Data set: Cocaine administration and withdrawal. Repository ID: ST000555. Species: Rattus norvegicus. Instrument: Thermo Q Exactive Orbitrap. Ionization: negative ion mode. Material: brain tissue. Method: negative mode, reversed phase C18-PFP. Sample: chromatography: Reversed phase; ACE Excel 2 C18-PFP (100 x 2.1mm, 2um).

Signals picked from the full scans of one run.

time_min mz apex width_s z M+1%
5.34 900.3 4.4e4 2 - -
5.34 351.2 4.2e4 3 - -
5.34 253.2 8.4e7 2 1 16
5.34 505.7 1.1e6 1 - -
5.34 612.4 8.2e4 2 1 59
5.34 890.2 7.5e4 2 - -
5.34 760.7 5.3e4 3 - -
5.34 403.4 5.1e4 2 - -
5.34 684.2 4.5e4 2 - -
5.34 655.3 4.2e4 3 1 36
5.34 687.5 4.2e4 3 - -
5.34 385.3 4.0e4 1 1 41
5.34 947.3 3.9e4 4 1 55
5.35 619.3 1.2e6 1 1 22
5.35 494.9 5.2e5 1 1 21
5.35 365.6 9.1e4 2 - -
5.35 672.6 4.8e4 2 - -
5.35 921.0 4.8e4 2 - -
5.35 897.2 4.3e4 3 - -
5.36 241.2 3.8e6 2 1 17
5.36 595.3 2.5e6 1 1 31
5.36 617.3 4.6e4 3 - -
5.37 315.4 5.2e4 1 - -
5.37 327.2 2.7e6 2 1 22
5.37 630.6 2.6e5 2 1 25
5.37 520.5 2.1e5 2 - -
5.37 349.2 6.7e4 2 - -
5.37 663.4 5.0e4 1 - -
5.37 411.1 4.9e4 3 - -
5.37 499.3 4.0e4 2 - -
5.38 303.2 2.7e7 2 1 19
5.38 582.7 2.0e6 2 1 26
5.38 606.7 9.0e5 2 - -
5.38 481.3 7.5e5 2 1 44
5.38 339.3 3.7e5 2 1 21
5.38 557.9 3.3e5 2 - -
5.38 605.8 1.9e5 2 - -
5.38 387.0 8.1e4 1 - -
5.38 645.6 7.0e4 2 - -
5.38 636.2 6.5e4 2 - -
